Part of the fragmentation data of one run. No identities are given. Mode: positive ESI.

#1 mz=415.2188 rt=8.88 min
# m/z intensity
91.0596 5.6
103.0588 5.5
106.0526 8.3
107.0878 9.2
116.0355 4.5
119.0892 100.0
120.0912 15.5
133.0679 17.1
135.0834 19.7
145.0646 28.6
149.1367 5.1
163.0746 8.0
237.2250 17.7
266.2537 8.6

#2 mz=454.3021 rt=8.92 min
# m/z intensity
95.0896 14.6
109.1065 13.8
119.0890 12.8
175.1198 16.4
189.1680 13.9
221.1590 17.9
229.1637 12.0
239.2430 15.2
280.2683 12.1
311.2659 27.6
313.2785 100.0
314.2821 40.9
348.1375 18.7
437.3438 13.2

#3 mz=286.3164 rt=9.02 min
# m/z intensity
96.0262 13.3
128.9812 13.0
147.0869 13.5
149.1432 15.0
157.1021 13.0
175.9559 13.1
201.0571 15.9
226.1299 13.1
228.9848 17.0
242.9126 12.6
268.3059 100.0
269.1983 18.4
269.3058 24.1
286.3183 18.4

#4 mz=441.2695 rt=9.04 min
# m/z intensity
98.9863 58.6
121.1051 16.4
135.1165 21.9
155.0129 100.0
156.0156 17.5
157.1053 15.6
159.1183 31.4
173.0189 17.5
173.1325 16.0
215.0420 17.3
215.1848 20.0
229.0493 16.0
299.2575 24.6
439.2180 20.0

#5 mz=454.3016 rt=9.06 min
# m/z intensity
95.0899 3.5
98.9880 3.3
121.1090 3.4
135.1221 3.9
155.0141 9.0
173.0223 4.8
175.1514 3.2
201.1718 3.2
239.2443 4.9
257.2517 3.9
282.2843 18.4
283.2900 6.3
313.2795 100.0
314.2831 18.3

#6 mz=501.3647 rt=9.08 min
# m/z intensity
119.0894 19.4
140.0751 16.1
141.0744 16.8
158.0601 15.9
201.0751 15.9
253.1296 17.1
266.1581 16.6
314.2921 29.7
337.2849 27.7
356.8514 17.3
437.2051 23.0
438.2168 18.4
499.3024 16.6
501.3633 100.0

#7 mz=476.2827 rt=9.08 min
# m/z intensity
120.9698 15.7
121.1041 15.1
149.0987 10.1
165.0948 45.4
177.0040 10.9
195.0058 31.6
308.9494 11.4
313.2769 54.1
321.2126 12.1
337.2108 12.1
415.2267 18.5
433.2376 100.0
434.2460 19.8
476.2829 11.8

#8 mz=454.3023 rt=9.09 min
# m/z intensity
95.0881 3.7
98.9891 3.7
137.1324 2.6
142.0330 2.2
155.0144 5.9
216.0665 2.9
239.2395 3.1
275.2694 2.1
282.2852 19.2
283.2889 3.1
313.2803 100.0
314.2836 20.5
315.2872 3.9
393.2499 4.3

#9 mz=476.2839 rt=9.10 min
# m/z intensity
119.0903 13.1
120.9691 14.3
145.9993 13.6
151.0793 13.2
165.0932 54.5
166.1009 12.7
195.0074 18.7
313.2790 52.2
353.2670 16.5
415.2290 21.9
431.2097 12.7
433.2397 100.0
434.2499 30.7
476.2826 17.5

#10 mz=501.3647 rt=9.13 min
# m/z intensity
125.0042 15.8
145.1071 18.0
149.0997 13.6
184.0780 32.5
185.0837 20.4
232.0540 14.3
236.2118 19.2
263.1941 13.7
313.2808 24.6
327.2820 14.6
335.2703 13.7
438.2210 14.3
499.3759 20.6
501.3678 100.0

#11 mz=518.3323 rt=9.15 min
# m/z intensity
104.1106 28.0
146.9850 25.8
184.0755 31.5
186.0857 4.2
313.2791 24.8
314.2827 6.0
387.3014 4.2
415.2249 7.5
449.2173 4.3
459.2568 100.0
460.2609 23.3
461.2609 6.6
479.3419 5.9
518.3317 14.3

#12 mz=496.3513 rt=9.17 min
# m/z intensity
104.1103 18.8
125.0030 8.2
184.0779 100.0
185.0810 7.4
258.1151 3.0
313.2792 6.0
478.3391 4.9
496.3505 13.0

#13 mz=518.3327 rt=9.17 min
# m/z intensity
104.1105 31.2
146.9855 40.9
162.9508 4.0
184.0785 11.9
240.1037 4.4
313.2778 21.1
314.2811 7.6
459.2576 100.0
460.2631 23.6
461.2779 4.7
467.2250 4.7
478.3429 9.0
516.3381 7.3
518.3333 13.4

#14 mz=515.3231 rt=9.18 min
# m/z intensity
104.1099 30.8
146.9837 30.9
181.0336 6.2
184.0757 9.0
279.2321 6.3
313.2794 24.1
314.2854 5.4
357.2014 5.2
415.2246 8.2
459.1701 5.9
459.2592 100.0
460.2585 9.9
478.3405 8.5
513.3550 5.3

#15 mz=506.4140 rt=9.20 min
# m/z intensity
104.1105 65.7
105.1119 5.7
125.0031 5.6
132.1046 29.6
147.1225 4.2
173.1145 6.0
184.0786 8.4
203.1410 4.4
260.0424 4.6
307.1926 4.1
337.1475 4.4
351.1820 5.9
359.1857 5.4
506.4155 100.0

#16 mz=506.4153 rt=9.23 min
# m/z intensity
64.0654 4.6
104.1106 78.9
105.1115 6.7
124.0426 4.4
132.1064 16.7
150.0597 4.6
240.1153 5.4
241.8695 5.3
259.1103 4.4
270.1394 5.3
314.2703 4.6
452.3361 5.0
475.8999 5.0
506.4146 100.0

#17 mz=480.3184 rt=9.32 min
# m/z intensity
133.1048 15.0
135.1229 16.2
155.0096 16.1
163.1485 12.1
165.0945 100.0
175.0762 13.1
201.1343 17.2
205.1258 12.4
205.1929 13.2
308.3019 31.3
327.1965 15.2
339.2947 92.9
340.2945 38.3
385.2849 12.1

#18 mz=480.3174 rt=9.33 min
# m/z intensity
104.1103 23.5
109.1078 17.8
149.0962 15.6
165.0933 100.0
166.0968 19.2
176.9950 15.3
184.0837 19.9
205.1204 16.1
251.0335 15.6
308.2997 42.4
323.2274 14.4
339.2950 81.3
339.3425 15.5
340.2982 42.4

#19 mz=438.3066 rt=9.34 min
# m/z intensity
95.0891 6.8
119.0876 5.2
121.1037 5.3
135.1214 5.4
143.0956 6.7
155.0135 24.9
203.1837 5.9
266.2882 100.0
267.2916 24.1
284.2986 33.9
285.3026 9.4
364.2672 12.1
420.2940 6.3
438.3019 10.7

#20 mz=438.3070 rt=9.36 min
# m/z intensity
98.9865 4.8
109.1045 2.5
155.0137 7.5
189.1677 2.5
266.2891 100.0
267.2921 21.5
284.2987 28.3
285.3033 6.5
364.2700 5.3
365.2661 2.3
420.2926 11.1
421.2956 2.5
438.3079 10.4

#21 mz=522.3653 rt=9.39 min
# m/z intensity
86.1019 3.1
104.1101 18.2
125.0038 3.6
135.1207 2.8
155.0112 3.2
166.0663 2.8
184.0772 100.0
185.0800 10.3
258.1174 4.7
339.2963 8.8
340.2906 3.4
504.3601 4.7
505.3476 2.6
522.3663 14.7

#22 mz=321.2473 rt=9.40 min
# m/z intensity
95.0877 3.5
105.0757 4.8
107.0896 4.5
109.0674 11.1
122.0768 8.3
135.0831 3.6
151.1150 100.0
152.1173 13.5
213.1645 3.8
243.1761 5.0
303.2375 6.5
304.2409 4.2
319.2411 3.4
321.2473 19.2

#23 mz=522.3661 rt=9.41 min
# m/z intensity
98.9864 3.3
104.1100 15.1
105.1152 2.1
125.0039 6.2
166.0665 2.0
184.0775 100.0
185.0796 9.6
258.1155 4.3
339.2961 7.7
504.3543 5.2
505.3591 2.3
522.3652 16.8

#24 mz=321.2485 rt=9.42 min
# m/z intensity
93.0749 3.3
109.0670 6.5
122.0757 6.4
123.0856 2.9
147.1200 4.7
149.1335 2.8
151.1149 100.0
152.1186 15.1
159.1183 3.5
165.1308 5.0
169.0845 3.3
177.1266 3.6
179.1460 7.6
321.2475 15.7

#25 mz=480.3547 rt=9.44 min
# m/z intensity
104.1099 58.7
105.1134 8.8
125.0036 50.9
165.0952 7.5
166.0661 14.5
167.0714 4.9
181.0302 42.8
182.0322 4.4
184.0775 97.8
185.0810 8.2
240.1049 30.8
308.3007 4.8
339.2931 8.9
480.3559 100.0

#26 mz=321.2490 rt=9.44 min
# m/z intensity
107.0871 3.7
109.0689 8.8
109.1032 3.8
121.0677 2.8
122.0769 6.0
123.0836 5.6
135.0829 4.2
151.1153 100.0
152.1180 13.8
165.1286 4.7
179.1463 11.5
265.1778 3.0
303.2418 3.9
321.2477 11.1

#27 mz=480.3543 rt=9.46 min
# m/z intensity
104.1102 72.9
125.0025 53.3
165.0943 7.5
166.0667 13.8
181.0305 47.5
182.0357 4.2
184.0772 100.0
185.0802 9.9
205.1303 4.3
240.1042 26.3
241.1088 4.9
339.2943 14.2
340.2957 5.3
480.3540 92.9

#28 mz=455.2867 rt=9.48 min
# m/z intensity
98.9886 22.5
135.1200 13.3
149.0946 11.6
155.0136 100.0
155.0765 21.5
163.1505 20.3
184.0170 14.6
203.1779 12.4
229.0509 21.9
233.1594 14.4
289.2248 15.5
374.1493 14.1
376.1012 12.2
453.3037 13.0

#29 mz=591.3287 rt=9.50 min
# m/z intensity
180.1049 33.5
181.1076 6.0
199.1573 4.1
271.1480 3.5
277.0304 2.7
293.2139 7.3
299.1450 100.0
300.1476 13.8
301.1564 3.3
308.1287 2.7
319.2309 4.4
323.1651 4.3
323.2665 2.7
377.2236 2.8

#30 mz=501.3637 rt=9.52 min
# m/z intensity
141.0010 4.7
145.0277 4.4
149.1233 4.4
201.0888 4.5
203.1801 6.4
265.1760 4.5
313.2864 4.7
343.2399 5.6
363.2756 4.3
443.2615 12.8
444.2570 5.1
494.1310 4.5
499.3867 15.8
501.3634 100.0

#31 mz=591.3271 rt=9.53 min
# m/z intensity
72.0526 5.0
180.1051 58.7
181.1071 5.8
227.1859 4.4
235.2071 4.8
293.2127 8.0
299.0590 5.2
299.1449 100.0
300.1472 28.9
301.1479 5.0
308.1348 16.5
321.2543 7.9
322.2820 6.2
420.3761 4.5

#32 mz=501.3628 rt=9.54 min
# m/z intensity
129.0733 4.7
135.0835 4.7
187.1472 7.1
189.1318 4.9
203.1787 6.6
247.1219 4.3
313.2716 4.3
335.2596 8.2
347.2606 5.3
443.2644 6.4
444.2673 4.6
498.3625 5.2
499.3780 15.2
501.3629 100.0

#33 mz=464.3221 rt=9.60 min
# m/z intensity
98.9899 11.3
109.1048 8.9
136.0804 8.0
155.0137 12.4
159.0813 8.6
189.1730 7.8
203.1436 6.6
292.3047 100.0
293.3062 27.1
310.3157 25.0
311.3175 10.1
390.2855 13.9
446.3108 13.0
464.3154 7.8

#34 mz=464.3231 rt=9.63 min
# m/z intensity
121.1048 6.3
133.1019 6.3
149.0999 13.7
155.0144 13.2
177.0968 8.5
292.3058 100.0
293.3058 33.7
310.3157 31.1
310.3528 7.3
311.3200 15.8
327.2993 7.9
390.2818 10.6
446.3131 9.9
464.3235 11.1

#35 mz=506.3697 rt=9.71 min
# m/z intensity
104.1094 78.6
125.0044 43.4
166.0666 41.5
176.9938 27.6
181.0287 12.6
184.0768 100.0
195.0083 22.5
240.1055 36.0
269.0448 12.9
337.2719 13.1
361.2660 11.9
490.2644 11.5
503.3613 19.8
506.3707 70.3

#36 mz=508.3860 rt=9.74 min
# m/z intensity
104.1103 42.5
107.0874 7.0
125.0018 22.6
166.0649 8.8
176.9950 8.9
181.0286 7.4
184.0770 100.0
195.0069 7.8
240.1036 11.3
313.2790 8.1
337.2075 10.6
337.2834 7.7
506.3763 19.7
508.3828 30.3

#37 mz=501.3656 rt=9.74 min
# m/z intensity
146.0616 11.5
155.0112 12.0
160.0884 11.4
203.1834 11.7
215.9819 11.5
287.1999 14.6
313.2780 15.1
319.0810 11.4
392.3008 11.1
443.2610 14.1
481.8549 12.3
499.3551 25.9
499.3834 30.6
501.3608 100.0

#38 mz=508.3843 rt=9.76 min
# m/z intensity
104.1109 78.9
125.0039 27.0
166.0683 8.7
176.9938 9.6
184.0763 100.0
185.0773 9.0
195.0073 21.7
240.1016 8.9
313.2797 20.2
327.9603 10.0
337.2805 11.6
505.3858 9.5
506.3796 15.4
508.3858 29.7

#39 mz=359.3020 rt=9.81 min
# m/z intensity
107.0884 43.8
109.1043 31.1
121.1043 55.6
133.1040 21.1
135.1202 100.0
147.1203 29.1
149.1352 70.5
161.1354 21.3
163.1514 37.8
177.1675 19.7
187.1521 24.1
189.1680 22.6
195.1427 21.6
359.3008 28.7

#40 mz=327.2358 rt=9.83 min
# m/z intensity
95.0876 9.6
135.0143 9.9
135.1200 22.5
140.9989 9.9
147.0819 9.7
163.1180 10.7
167.0953 14.3
169.1101 10.8
195.0901 10.3
197.2042 10.7
305.1490 10.4
312.3311 11.9
325.2220 12.7
327.2345 100.0

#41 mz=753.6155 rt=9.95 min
# m/z intensity
135.1198 8.9
149.1358 14.6
163.1513 12.8
177.1667 7.8
181.1246 5.3
195.1399 11.9
209.1569 11.1
245.2308 5.4
249.1894 8.0
263.2049 6.9
323.2769 11.0
341.2899 21.4
359.3008 100.0
360.3036 31.3

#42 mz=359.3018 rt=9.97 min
# m/z intensity
95.0888 28.8
107.0882 65.9
109.1041 57.1
121.1041 65.3
133.1042 31.8
135.1198 100.0
147.1196 32.1
149.1356 91.3
161.1360 26.1
163.1516 50.5
177.1671 26.3
195.1418 28.5
249.1899 25.1
359.3013 40.3

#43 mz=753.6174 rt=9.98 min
# m/z intensity
135.1198 9.4
149.1359 13.4
163.1515 11.9
177.1671 8.6
195.1411 13.1
209.1571 8.1
245.2303 6.0
249.1889 8.7
263.2058 9.4
323.2791 13.7
341.2893 19.6
342.2927 5.8
359.3015 100.0
360.3040 28.1

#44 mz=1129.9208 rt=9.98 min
# m/z intensity
149.1359 4.0
163.1512 3.1
195.1416 3.2
223.1729 2.8
237.1884 2.9
245.2316 3.3
249.1893 2.8
263.2052 3.4
323.2789 4.7
341.2899 15.0
342.2935 4.0
359.3018 100.0
360.3047 23.1
361.3072 3.8

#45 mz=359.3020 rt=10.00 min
# m/z intensity
95.0880 29.6
107.0886 56.1
109.1047 40.9
119.0885 21.7
121.1046 73.1
133.1047 30.6
135.1199 100.0
147.1201 27.3
149.1354 90.7
163.1516 40.6
177.1665 20.7
195.1404 29.1
249.1894 20.9
359.3011 37.5

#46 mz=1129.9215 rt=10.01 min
# m/z intensity
149.1354 3.1
163.1514 3.5
169.1248 3.1
195.1421 4.6
209.1564 3.4
245.2306 3.2
249.1890 3.6
263.2050 3.6
323.2783 5.2
341.2902 15.1
342.2940 4.4
359.3018 100.0
360.3046 26.6
361.3080 3.4

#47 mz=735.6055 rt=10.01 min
# m/z intensity
149.1352 15.9
151.1186 9.8
163.1503 14.8
177.1675 9.7
195.1430 14.6
203.1798 8.8
217.1980 7.8
249.1892 15.4
263.2042 23.2
323.2786 29.9
341.2912 24.3
342.2964 7.9
359.3000 100.0
360.3043 29.3

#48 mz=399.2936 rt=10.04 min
# m/z intensity
107.0886 29.8
109.1043 38.5
121.1042 43.6
135.1193 85.9
147.1202 26.0
149.1347 100.0
161.1361 24.2
163.1513 31.8
187.1521 31.8
195.1412 29.2
203.1846 23.1
213.1675 26.6
323.2790 56.4
359.2995 57.5

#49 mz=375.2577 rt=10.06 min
# m/z intensity
75.8783 13.7
95.0914 35.6
135.1234 22.8
147.1190 19.9
149.1373 15.7
167.1101 13.3
173.1345 21.5
177.0595 17.3
189.1604 20.8
229.1981 19.2
323.2802 13.9
353.2075 23.7
355.2771 17.1
375.2571 100.0

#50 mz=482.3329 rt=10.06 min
# m/z intensity
95.0940 4.9
121.1032 5.7
123.1226 6.6
124.0159 6.2
155.0114 11.6
173.0264 5.1
267.2768 5.5
285.2877 6.4
310.3150 9.4
311.3227 5.6
313.2812 16.8
341.3115 100.0
342.3122 19.3
343.3223 5.1

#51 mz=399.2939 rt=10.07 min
# m/z intensity
107.0875 40.2
109.1043 38.0
121.1042 39.9
123.1199 38.0
135.1200 88.7
145.1032 32.2
147.1175 57.9
149.1368 93.8
161.1344 32.7
163.1507 58.4
195.1422 45.0
213.1680 31.1
323.2785 100.0
359.3010 74.7

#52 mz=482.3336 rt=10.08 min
# m/z intensity
95.0895 8.9
155.0130 12.1
166.1018 6.1
173.1431 5.5
216.0667 10.3
247.0584 9.1
247.2116 5.4
310.3130 19.8
311.3221 6.0
313.2775 16.2
315.2292 5.5
341.3114 100.0
342.3136 14.1
343.3142 6.8

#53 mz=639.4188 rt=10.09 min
# m/z intensity
159.0186 3.9
301.1346 4.3
307.2339 3.3
327.2380 4.5
334.1658 3.6
341.2146 4.0
343.2298 7.6
344.2270 3.6
363.2210 57.4
364.2222 14.6
365.1447 4.9
553.2995 3.8
636.3380 3.8
639.4204 100.0

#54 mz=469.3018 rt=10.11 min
# m/z intensity
98.9871 34.5
105.0749 3.2
134.9842 3.5
155.0139 100.0
156.0154 4.6
173.0243 15.0
175.1531 3.3
229.0470 5.5
230.0562 3.4
237.1595 3.8
284.1658 3.5
421.2678 4.3
428.2136 3.5
437.3482 4.2

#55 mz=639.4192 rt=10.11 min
# m/z intensity
161.1312 9.2
272.1358 5.5
287.1373 6.7
293.2153 6.5
294.2151 6.0
319.2304 7.6
340.1686 6.9
341.2116 10.5
343.2345 11.8
358.2835 6.1
363.2216 77.9
364.2328 7.1
365.2262 5.7
639.4209 100.0

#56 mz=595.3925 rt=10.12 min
# m/z intensity
86.8930 4.0
181.1129 5.3
186.0929 4.2
286.1491 4.2
299.1453 8.1
301.1469 36.8
302.1496 4.0
313.2155 4.5
318.2141 4.0
319.2290 71.8
320.2347 7.3
327.2350 4.0
593.3976 4.7
595.3931 100.0

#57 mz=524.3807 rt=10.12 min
# m/z intensity
104.1098 18.1
125.0022 4.6
155.0124 3.7
184.0768 100.0
185.0798 6.8
186.0848 2.1
258.1144 4.3
341.3120 12.2
342.3140 2.5
506.3694 4.3
524.3800 19.7

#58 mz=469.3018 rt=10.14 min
# m/z intensity
98.9874 37.0
151.1158 4.1
155.0137 100.0
156.0148 6.9
161.1287 3.3
173.0235 15.1
176.1562 3.7
187.1544 3.8
229.0508 6.0
339.2674 3.2
357.2797 4.3
413.2232 3.3
431.2381 4.3
467.2612 7.7

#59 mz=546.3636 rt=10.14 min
# m/z intensity
104.1096 35.9
121.0685 10.7
146.9838 14.9
165.0922 16.6
184.0757 11.9
208.0000 12.8
257.1683 19.7
291.2354 18.8
341.3128 23.3
443.2620 9.9
487.2873 100.0
488.2908 33.5
489.2847 10.5
546.3588 16.7

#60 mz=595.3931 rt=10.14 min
# m/z intensity
95.0876 6.0
135.0882 5.2
180.1069 6.6
217.2037 5.4
279.2371 6.4
293.2155 10.5
299.1465 8.1
301.1472 33.3
314.2173 5.9
319.2292 63.5
319.2736 5.7
320.2351 12.0
327.2406 5.7
595.3931 100.0

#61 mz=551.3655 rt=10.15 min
# m/z intensity
104.1073 5.9
257.1690 9.3
258.1724 5.4
271.1628 3.9
277.2191 4.6
301.1582 5.4
343.3245 3.9
363.1992 4.7
413.2291 3.9
431.2310 7.2
509.2605 4.7
510.2660 5.4
535.2844 6.2
551.3647 100.0

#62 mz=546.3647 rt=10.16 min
# m/z intensity
104.1096 28.0
146.9856 20.7
165.0971 8.5
247.2100 8.8
257.1702 11.8
291.2322 8.8
297.1752 8.7
341.3113 19.5
342.3208 10.5
461.2715 11.5
487.2887 100.0
488.2941 20.2
489.2926 8.0
546.3617 18.0

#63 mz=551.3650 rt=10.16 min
# m/z intensity
180.1061 3.5
184.0764 6.4
230.1500 3.7
257.1695 10.9
287.1503 3.7
461.2752 6.1
481.2678 4.5
509.2552 9.9
510.2694 7.8
525.2874 5.1
526.2959 4.9
535.2823 4.4
549.3832 6.6
551.3656 100.0

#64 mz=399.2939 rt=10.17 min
# m/z intensity
95.0892 58.6
107.0888 59.2
109.1035 75.2
119.0887 57.4
121.1025 53.9
133.1031 58.2
135.1207 90.4
149.1372 100.0
161.1356 61.9
163.1517 99.2
187.1531 62.1
189.1693 59.8
323.2787 84.8
359.2984 87.5

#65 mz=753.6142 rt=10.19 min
# m/z intensity
121.1043 10.2
147.1192 8.2
149.1356 9.8
162.1390 8.3
195.1405 9.3
323.2765 9.9
339.2744 35.0
341.2878 8.0
357.2863 100.0
358.2885 36.1
359.3003 47.0
360.3024 20.5
375.2956 43.8
376.3005 17.7

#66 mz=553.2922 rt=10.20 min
# m/z intensity
133.0884 6.3
184.0762 4.7
221.1386 5.0
257.1682 5.7
371.2271 4.7
451.2340 4.9
481.2639 6.3
481.3075 6.3
509.2673 8.2
525.2932 7.0
526.3077 4.9
537.2834 5.4
551.3668 72.7
553.2907 100.0

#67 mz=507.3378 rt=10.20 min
# m/z intensity
95.0877 5.5
109.1071 4.8
121.1019 5.8
133.1202 5.4
142.0612 6.8
171.0634 5.4
195.0091 6.4
200.1088 4.2
313.2794 3.9
339.2952 17.2
353.2075 4.3
367.3708 3.9
449.2811 4.7
507.3389 100.0

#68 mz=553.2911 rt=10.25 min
# m/z intensity
184.0799 3.6
221.1418 4.6
301.1435 5.3
371.2261 4.5
409.2466 5.9
465.2340 8.3
506.2546 4.3
509.2609 6.0
510.2654 7.6
511.2685 3.6
525.2950 11.0
535.2702 4.9
551.3659 26.5
553.2913 100.0

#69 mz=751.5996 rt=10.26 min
# m/z intensity
121.1045 7.2
135.1205 10.7
147.1198 8.4
161.1350 9.1
175.1508 5.1
195.1425 7.0
229.1623 4.8
339.2745 31.0
340.2799 9.0
357.2852 100.0
358.2891 24.5
359.2999 16.9
375.2957 26.8
376.2994 7.8

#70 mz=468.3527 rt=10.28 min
# m/z intensity
98.9865 44.9
133.0888 6.7
149.1419 7.3
155.0141 100.0
155.0503 6.5
156.0188 9.2
173.0241 20.4
294.3199 8.7
312.3454 7.4
321.2864 9.5
379.2645 6.5
421.2819 7.8
429.2149 6.5
465.3185 10.1

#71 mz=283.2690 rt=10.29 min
# m/z intensity
93.0723 29.2
95.0894 33.1
97.0682 39.2
107.0886 79.6
109.1041 36.3
111.0839 33.4
121.1044 63.4
135.1194 96.9
139.1147 51.2
149.1357 100.0
153.1300 35.7
163.1514 70.3
177.1662 47.9
191.1835 35.1

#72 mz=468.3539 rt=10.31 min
# m/z intensity
98.9864 40.3
149.1026 9.4
155.0137 100.0
173.0267 15.1
229.0457 10.1
294.3182 49.9
295.3220 18.3
312.3283 15.0
321.2162 21.6
339.2262 42.3
340.2307 12.6
357.2385 32.3
375.2437 13.4
448.3258 9.5

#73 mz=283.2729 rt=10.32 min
# m/z intensity
93.0730 26.0
95.0881 41.7
97.0681 33.5
97.1040 21.6
107.0889 82.8
109.1043 43.8
111.0834 26.2
121.1044 64.8
135.1200 100.0
139.1145 38.4
149.1357 72.1
153.1303 23.8
163.1514 46.9
177.1673 23.8

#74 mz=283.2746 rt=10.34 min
# m/z intensity
93.0728 36.1
95.0886 36.9
97.0686 36.3
107.0886 91.9
109.1040 43.5
111.0838 35.5
121.1046 71.7
125.0994 24.8
135.1201 100.0
139.1148 24.7
149.1360 76.6
153.1306 24.1
163.1518 37.8
177.1668 25.8

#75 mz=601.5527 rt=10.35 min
# m/z intensity
135.1204 19.4
139.1154 19.7
149.1363 24.7
153.1311 21.0
163.1521 21.2
167.1469 19.7
177.1678 16.3
181.1630 17.1
247.2482 86.6
248.2506 15.3
265.2599 100.0
266.2617 21.9
283.2713 86.3
284.2729 24.8

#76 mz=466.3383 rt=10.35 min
# m/z intensity
98.9869 8.2
142.0297 2.0
155.0148 17.8
294.3215 100.0
295.3240 18.8
296.3300 2.9
312.3329 26.4
313.3354 6.6
392.2991 5.8
393.3059 2.9
448.3269 6.6
464.3099 2.9
466.3380 16.7

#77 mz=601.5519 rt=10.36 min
# m/z intensity
135.1205 19.9
139.1152 18.5
149.1361 22.9
153.1309 20.6
163.1519 19.5
167.1466 17.4
177.1676 16.9
181.1627 15.9
195.1784 13.8
247.2479 77.0
265.2595 100.0
266.2615 20.3
283.2708 87.8
284.2727 22.2

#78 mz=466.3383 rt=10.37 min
# m/z intensity
98.9867 10.2
151.0780 2.1
155.0134 23.6
294.3208 100.0
295.3232 30.0
296.3293 2.3
312.3303 24.6
313.3352 5.2
321.2176 2.7
339.2251 3.1
392.2965 8.1
393.2993 2.5
448.3209 6.9
466.3380 13.7

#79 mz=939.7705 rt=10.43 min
# m/z intensity
339.2267 22.9
340.2299 5.1
357.2377 32.9
358.2412 7.6
375.2490 12.2
376.2525 2.9
639.4997 100.0
640.5012 40.3
641.5053 9.1

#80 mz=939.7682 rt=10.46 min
# m/z intensity
339.2256 20.4
340.2285 4.4
357.2370 39.0
358.2394 8.3
375.2478 13.0
376.2516 3.8
639.4983 100.0
640.5010 37.1
641.4999 10.5

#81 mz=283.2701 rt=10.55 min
# m/z intensity
95.0887 47.6
97.0673 28.7
107.0882 95.6
109.1041 52.6
111.0834 24.0
121.1043 88.3
135.1191 100.0
139.1158 24.9
149.1359 74.5
163.1507 37.3
177.1666 29.1
202.1024 22.9
210.1189 26.6
254.1462 39.0

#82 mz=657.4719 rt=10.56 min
# m/z intensity
185.0126 16.3
271.0918 13.4
299.1196 29.2
335.1693 13.1
336.1813 33.9
337.1868 92.6
338.1899 17.2
339.1879 23.8
354.1940 15.6
355.1994 100.0
356.2018 26.1
361.2392 13.9
373.1956 27.4
655.4642 13.0

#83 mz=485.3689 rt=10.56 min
# m/z intensity
109.1023 4.1
149.0993 6.2
155.0158 6.2
155.0432 5.3
188.0726 6.3
229.1981 4.6
306.1374 4.6
313.2753 7.3
319.2620 6.6
321.2824 27.1
322.2823 18.1
395.2581 6.3
483.3465 5.4
485.3681 100.0

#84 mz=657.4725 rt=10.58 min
# m/z intensity
185.0136 15.9
271.0918 18.1
273.0865 15.9
299.1198 25.3
335.1746 15.2
336.1822 46.3
337.1868 100.0
338.1922 21.5
339.1881 38.9
341.1864 15.9
355.1978 96.3
356.2012 36.5
357.1993 21.5
373.1950 34.9

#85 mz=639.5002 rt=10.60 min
# m/z intensity
321.2189 33.1
322.2195 13.1
323.2588 16.8
337.2045 9.3
339.2281 83.4
340.2272 26.0
341.2151 26.9
343.2267 37.9
345.2440 10.8
355.2218 12.8
357.2372 100.0
358.2448 21.1
375.2492 31.4
639.4996 25.6

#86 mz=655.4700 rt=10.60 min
# m/z intensity
215.0580 12.0
271.0887 16.9
299.1202 27.3
335.1753 12.1
336.1837 59.0
337.1875 90.9
338.1903 26.8
339.1882 35.8
354.1966 22.0
355.1985 100.0
356.2023 29.4
357.2033 21.6
371.1944 20.6
373.1985 21.4

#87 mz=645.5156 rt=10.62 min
# m/z intensity
307.2654 4.2
321.2480 4.3
342.2205 3.3
343.2299 35.2
344.2295 10.1
345.2440 100.0
346.2481 24.5
347.2561 4.6
348.2622 3.5
349.1853 3.2
357.2290 3.1
365.2742 3.5
367.1946 7.1
643.5170 4.1

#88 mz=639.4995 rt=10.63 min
# m/z intensity
321.2174 27.1
322.2259 12.7
337.2106 17.6
339.2262 89.8
340.2314 21.7
341.2164 21.9
343.2268 40.4
344.2332 10.3
345.2451 12.2
357.2378 100.0
358.2424 28.3
373.2325 19.7
375.2494 38.8
639.4977 23.7

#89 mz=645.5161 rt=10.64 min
# m/z intensity
321.2439 13.2
341.2141 7.0
343.2292 88.9
344.2313 26.3
345.2445 100.0
346.2475 30.7
347.2467 6.5
349.1913 9.2
349.2798 6.7
350.2721 7.9
361.2310 6.9
367.2019 6.6
524.3326 8.5
630.4409 6.6

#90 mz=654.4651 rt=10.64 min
# m/z intensity
215.0613 24.3
271.0900 29.4
289.1008 20.6
299.1179 19.9
336.1812 53.6
337.1860 53.5
352.1783 18.9
353.1865 34.7
354.1922 21.0
355.1962 74.5
371.1948 100.0
372.2001 20.4
373.1957 72.9
375.1939 19.0

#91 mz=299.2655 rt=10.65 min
# m/z intensity
95.0887 52.8
105.0728 26.8
107.0876 24.0
109.1047 57.1
119.0895 19.3
123.1197 45.6
133.1033 35.1
141.1302 100.0
147.1201 24.1
161.1355 21.0
169.1616 24.5
235.2483 19.1
245.2308 22.2
253.2568 21.5

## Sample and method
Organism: Homo sapiens
Acquired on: maXis
Study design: MS/MS data were collected from human stool samples in a time course study.
Method: maXis instrument, MS/MS
Material: stool
Study: Human Stool Study from Human Stool
